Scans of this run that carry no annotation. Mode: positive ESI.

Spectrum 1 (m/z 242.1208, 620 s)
m/e	67.051	77.046	82.066	93.053	106.018	106.064	106.119	163.823	168.045	182.067	182.206
Relative	6	11	16	51	8	100	5	8	12	11	5

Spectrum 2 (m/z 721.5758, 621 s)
m/e	59.062	99.939	194.968	203.121	359.358	397.269	398.281	439.294	553.007	559.550	587.450	634.722	710.076	721.583
Relative	13	6	8	9	12	69	15	14	6	7	9	7	6	100

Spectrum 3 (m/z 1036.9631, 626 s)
m/e	102.115	280.263	518.465	520.526	577.555	591.338	770.695	780.730	798.727	1000.924	1000.983	1018.950	1033.434	1036.971
Relative	14	22	33	17	17	13	27	30	88	21	16	48	18	100

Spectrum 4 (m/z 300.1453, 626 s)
m/e	40.920	60.068	78.035	90.963	90.984	91.006	93.055	106.066	134.987	135.020	227.764	234.216	238.156	279.782
Relative	4	5	6	9	8	6	54	100	18	5	8	4	4	6

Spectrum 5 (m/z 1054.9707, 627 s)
m/e	109.098	282.277	292.299	433.374	473.369	477.537	738.721	770.710	798.730	799.724	1018.925	1034.646	1036.957	1037.215
Relative	14	39	22	20	17	12	27	19	28	14	15	100	76	14

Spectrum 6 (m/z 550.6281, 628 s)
m/e	40.925	159.927	173.784	179.926	260.321	354.437	370.181	378.025	438.265	450.318	468.801	471.391	491.532	550.623
Relative	4	4	4	4	4	4	4	4	4	4	4	4	5	100

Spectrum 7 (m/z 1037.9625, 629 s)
m/e	55.051	86.066	280.253	281.263	729.710	740.704	757.722	780.705	798.720	799.736	978.890	1019.900	1019.965	1037.968
Relative	19	6	8	14	8	18	8	8	11	24	10	8	9	100

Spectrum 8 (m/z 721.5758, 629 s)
m/e	59.058	59.075	120.878	327.116	343.226	353.245	397.275	397.386	398.271	398.315	614.944	651.005	706.834	721.569
Relative	41	9	19	7	7	11	100	10	27	10	7	7	7	73

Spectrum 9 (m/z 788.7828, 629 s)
m/e	51.045	246.265	292.302	292.831	293.718	310.308	387.814	404.033	727.578	739.693	752.750	770.770	771.791	771.836
Relative	7	7	100	8	8	20	7	6	8	10	10	66	7	7

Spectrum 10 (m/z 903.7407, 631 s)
m/e	99.117	214.852	228.241	310.249	378.203	436.049	517.949	519.660	552.156	605.402	611.438	799.258	861.805	903.735
Relative	7	6	6	6	5	6	12	5	6	7	5	6	6	100

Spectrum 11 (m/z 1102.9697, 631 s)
m/e	94.069	265.705	334.986	362.354	448.545	740.481	742.914	804.663	989.698	1017.924	1066.131	1084.987	1085.058	1102.960
Relative	14	6	6	5	10	6	14	8	16	13	6	6	7	100

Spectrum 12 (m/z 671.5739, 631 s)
m/e	123.013	211.874	264.241	273.030	303.234	335.234	423.841	428.977	532.346	608.375	611.464	624.920	631.991	671.576
Relative	14	5	8	4	10	7	5	7	7	6	18	4	4	100

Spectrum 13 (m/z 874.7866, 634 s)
m/e	95.084	226.880	263.226	339.278	340.876	529.500	575.503	576.505	577.519	601.520	602.515	603.535	814.403
Relative	7	4	6	6	5	5	100	11	36	28	5	33	4

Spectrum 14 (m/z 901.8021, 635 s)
m/e	45.044	46.038	310.268	601.521	602.523	603.532	604.537	605.531	884.797
Relative	15	4	5	41	100	27	42	5	7

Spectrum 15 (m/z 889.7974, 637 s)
m/e	59.059	60.078	299.199	329.103	393.401	469.856	631.630
Relative	100	16	6	7	5	18	5

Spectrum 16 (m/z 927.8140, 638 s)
m/e	45.045	69.041	141.157	161.932	341.854	352.850	491.250	599.503	600.520	629.535	630.566	714.493	910.797	927.824
Relative	100	8	16	6	9	7	8	6	6	12	13	10	7	20

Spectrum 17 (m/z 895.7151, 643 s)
m/e	190.059	253.805	321.746	346.833	354.383	367.798	446.099	470.156	527.409	549.865	572.203	745.861	767.142	895.714
Relative	9	11	6	6	8	8	7	7	7	6	9	8	6	100

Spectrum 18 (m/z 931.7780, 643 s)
m/e	74.099	219.109	263.233	277.194	280.271	408.373	499.444	622.483	632.623	649.526	721.094	727.790	825.971	931.773
Relative	7	7	12	9	11	11	8	7	9	6	6	6	8	100

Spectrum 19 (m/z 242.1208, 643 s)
m/e	55.021	78.983	79.005	79.055	79.090	82.867	93.057	98.115	106.065	108.996	112.045	180.049	206.995
Relative	8	13	7	17	6	5	11	4	100	5	5	4	4

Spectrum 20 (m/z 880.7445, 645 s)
m/e	59.062	197.915	247.173	310.236	385.929	386.685	397.330	399.107	412.168	489.128	543.726	745.186	852.877	880.746
Relative	17	6	6	8	12	10	10	6	6	6	6	6	6	100

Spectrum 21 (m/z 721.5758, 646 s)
m/e	43.053	59.062	84.106	105.858	124.146	151.109	163.940	254.852	274.866	368.812	397.270	398.263	455.012	721.574
Relative	18	34	6	9	6	10	9	6	12	6	90	17	7	100

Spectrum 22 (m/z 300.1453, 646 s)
m/e	45.037	77.037	80.107	89.061	93.053	93.110	106.066	147.037	160.108	258.119	282.126	282.162	292.333	300.142
Relative	41	12	10	25	50	9	84	14	11	9	26	9	10	100

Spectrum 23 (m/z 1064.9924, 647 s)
m/e	73.046	105.067	111.117	291.264	308.289	333.970	459.465	739.706	780.722	798.751	799.726	1046.982	1047.996	1064.989
Relative	6	9	6	14	7	7	7	16	16	33	12	10	7	100

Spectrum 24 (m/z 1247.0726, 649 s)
m/e	172.033	279.820	308.802	515.349	754.738	810.429	984.649	1037.148	1043.319	1066.021	1067.010	1067.165	1085.027	1086.826
Relative	13	26	17	24	17	15	14	21	14	13	100	17	92	14

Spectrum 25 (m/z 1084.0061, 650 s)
m/e	56.966	93.066	95.083	179.181	305.275	397.014	539.503	739.771	781.691	798.719	799.752	1064.982	1065.046	1065.999
Relative	24	29	45	32	23	20	35	24	20	50	28	47	24	100

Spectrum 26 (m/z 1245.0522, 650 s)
m/e	83.093	121.099	261.232	292.299	337.936	346.710	510.492	518.004	772.704	1034.965	1064.995	1065.456	1065.986	1110.528
Relative	26	12	15	30	17	12	14	17	16	18	100	16	26	15

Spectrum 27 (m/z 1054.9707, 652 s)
m/e	83.081	170.012	275.265	504.220	509.465	787.715	1006.958	1007.082	1008.159	1009.655	1018.940	1036.950	1037.612	1037.971
Relative	7	7	7	9	14	7	10	6	5	5	27	100	5	11

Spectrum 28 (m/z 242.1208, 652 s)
m/e	41.920	56.049	66.946	71.918	77.041	92.046	93.061	106.066	106.100	107.068	197.245	220.860	233.881	242.119
Relative	6	23	6	6	12	20	33	100	13	18	6	6	9	48

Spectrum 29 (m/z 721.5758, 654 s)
m/e	118.871	128.966	135.024	213.097	325.405	368.173	397.275	482.216	483.731	485.527	515.936	599.326	626.947	721.580
Relative	5	6	12	6	6	5	36	5	6	5	5	6	6	100

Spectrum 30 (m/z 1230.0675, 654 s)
m/e	292.304	293.303	294.311	310.310	799.734	1019.974	1030.984	1031.990	1048.996	1049.642	1050.005	1050.248	1051.000
Relative	57	6	6	7	5	5	20	29	48	4	100	7	16

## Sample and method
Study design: Weanling rodents were fed a zinc-deficient, zinc-sufficient control, or zinc-replenished diet, and esophageal epithelium metabolites were profiled. The study asks how zinc status changes esophagus metabolites. This run is a pooled quality control injection.
Run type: pooled QC
Method: Q-TOF LC-MS/MS positive mode
Study: Metabolomics Workbench ST000330 - GNPS - Effects of Zinc on GI tract metabolites (Part 1: Esophagus)
